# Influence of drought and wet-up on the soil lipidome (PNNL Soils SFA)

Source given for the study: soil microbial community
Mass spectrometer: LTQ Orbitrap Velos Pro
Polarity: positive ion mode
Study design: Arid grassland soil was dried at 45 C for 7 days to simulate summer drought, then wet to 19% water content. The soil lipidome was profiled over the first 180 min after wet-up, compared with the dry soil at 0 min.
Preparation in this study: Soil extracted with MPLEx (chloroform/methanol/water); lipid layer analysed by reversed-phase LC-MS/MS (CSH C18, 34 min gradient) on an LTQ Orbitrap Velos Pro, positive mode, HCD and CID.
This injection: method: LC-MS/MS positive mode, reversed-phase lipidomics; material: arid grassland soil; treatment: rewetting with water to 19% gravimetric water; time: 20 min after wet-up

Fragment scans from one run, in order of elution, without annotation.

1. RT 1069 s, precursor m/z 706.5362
184.033 999
565.498 142
670.708 37
687.667 86
688.674 282
689.538 410

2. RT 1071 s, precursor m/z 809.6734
100.039 58
142.122 40
145.173 38
184.073 999
185.077 275
186.077 213
223.992 42
255.232 54
260.091 38
296.776 36
518.041 53
535.448 44
609.150 48
670.795 43
704.943 39
706.746 34
745.326 37
791.637 68

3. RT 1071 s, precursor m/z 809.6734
184.049 50
185.070 36
294.292 39
306.207 34
348.294 32
471.497 49
551.648 35
616.521 33
696.619 999
697.430 44
707.557 52
728.638 280
735.710 32
749.512 34
751.623 58
760.553 36
766.693 44
773.671 119
777.753 32
791.657 842
792.560 108

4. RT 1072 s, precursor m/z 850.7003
572.416 40
696.568 41
789.933 41
792.560 60
796.480 30
804.897 39
805.557 33
814.709 90
818.735 50
832.102 98
832.743 999
833.654 113

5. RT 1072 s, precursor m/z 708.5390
133.101 31
184.073 999
185.077 244
186.077 94
252.232 247
259.242 69
276.268 694
294.279 73
318.278 34
348.289 92
472.363 30
482.470 112
498.466 88
510.465 201
512.481 36
528.476 87

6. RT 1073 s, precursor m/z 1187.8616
707.883 49
759.349 58
761.750 52
792.274 48
806.453 64
807.514 40
904.520 35
932.797 36
939.531 41
966.275 35
967.664 39
1041.831 43
1099.867 52
1112.074 78
1129.232 38
1129.983 55
1143.129 34
1152.011 244
1159.894 38
1169.686 396
1170.648 164
1187.872 999

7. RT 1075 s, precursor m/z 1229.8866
729.656 221
761.654 259
775.676 108
790.534 72
808.686 109
875.650 69
887.624 63
889.812 90
905.356 67
969.617 62
975.693 117
1013.014 64
1084.976 66
1086.017 68
1131.000 78
1143.828 94
1161.235 71
1186.022 76
1197.939 196
1202.089 68
1211.994 999
1212.792 183

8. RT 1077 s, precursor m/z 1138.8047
592.517 70
625.445 71
643.404 526
657.529 31
661.448 999
675.495 49
679.478 32
1080.942 90
1120.849 241

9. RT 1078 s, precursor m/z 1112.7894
578.349 36
592.484 56
625.309 45
629.390 144
643.448 453
647.487 236
661.412 999
662.031 33
675.521 37
766.799 40
947.833 62
1094.805 311

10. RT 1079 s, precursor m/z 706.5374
184.003 999
429.300 34
687.626 37
688.788 177
689.560 502

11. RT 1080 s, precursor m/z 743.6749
184.035 999
667.651 254
668.704 36
685.637 393
686.746 47
725.720 124
726.608 49

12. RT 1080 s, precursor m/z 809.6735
184.073 999
185.076 293
186.077 231

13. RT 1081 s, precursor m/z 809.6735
184.036 132
185.027 65
403.289 43
438.364 40
471.451 42
527.422 34
564.477 31
696.575 700
697.509 31
707.531 69
728.686 172
749.766 60
763.469 31
765.628 31
773.780 134
777.711 46
791.663 999
792.740 117

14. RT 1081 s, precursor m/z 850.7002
688.729 39
696.597 38
705.672 41
782.330 38
789.776 30
790.721 34
792.753 77
806.864 35
814.779 132
815.609 50
832.732 999
833.693 174
850.693 833

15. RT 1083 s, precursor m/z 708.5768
184.028 209
185.000 46
454.381 362
472.383 999
473.480 55
567.544 50
689.677 61
690.661 153

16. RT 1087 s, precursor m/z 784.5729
184.009 999
185.019 297
186.004 112
594.705 80
766.629 120

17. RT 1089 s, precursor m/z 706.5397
183.954 868
364.379 35
429.419 59
551.553 44
687.795 61
688.900 319
689.536 999

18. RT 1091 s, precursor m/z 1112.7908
592.365 43
625.395 53
643.394 466
661.414 999
947.814 44
1094.775 184

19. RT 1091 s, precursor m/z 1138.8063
147.102 56
157.159 55
201.124 79
214.883 53
296.196 90
348.186 54
397.239 57
407.000 57
450.425 110
478.425 78
499.110 53
526.296 79
547.441 129
625.369 124
632.534 242
643.385 174
651.950 53
705.934 59
773.622 68
827.135 88
985.280 56
1138.793 999

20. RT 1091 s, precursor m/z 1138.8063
592.337 41
625.384 49
643.384 490
657.448 37
661.381 999
675.426 85
973.722 37
1120.800 232

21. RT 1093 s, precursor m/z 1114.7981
593.434 38
626.442 66
627.428 49
643.430 223
644.415 465
645.451 320
649.514 31
661.423 496
662.425 999
663.426 809
804.558 31
931.735 36
949.734 54
983.848 35
1001.790 57
1046.788 53
1070.892 34
1078.895 37
1096.796 500
1097.682 44

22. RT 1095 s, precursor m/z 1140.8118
593.400 49
594.523 44
626.512 55
627.454 36
643.515 296
644.445 528
645.423 325
658.538 33
661.444 468
662.452 999
663.448 688
676.594 42
677.554 42
975.972 65
1122.851 457

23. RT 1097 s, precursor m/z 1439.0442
1263.067 999
1264.070 994

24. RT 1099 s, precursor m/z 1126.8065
592.358 46
625.415 57
643.396 433
657.403 82
661.429 999
675.400 192
1108.931 262

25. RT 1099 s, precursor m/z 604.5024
199.142 59
227.177 218
247.274 76
255.250 249
265.190 383
266.176 121
283.144 90
321.330 138
322.244 69
339.353 53
375.234 227
376.280 239
475.321 61
529.559 86
530.574 47
544.438 356
545.522 132
568.605 89
569.510 74
585.683 187
586.544 999
587.483 519

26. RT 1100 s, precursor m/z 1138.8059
592.357 43
625.369 45
643.379 502
661.368 999
675.372 49
679.418 31
1120.769 229

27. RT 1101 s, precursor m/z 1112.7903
592.461 48
625.472 47
643.421 412
661.481 999
929.674 39
947.746 44
1094.871 177

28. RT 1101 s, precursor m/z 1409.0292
1232.960 78
1233.963 89
1234.970 18
1409.027 999

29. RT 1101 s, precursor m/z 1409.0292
1233.177 891
1234.151 999
1235.085 398

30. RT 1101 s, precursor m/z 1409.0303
1233.100 999
1234.072 835
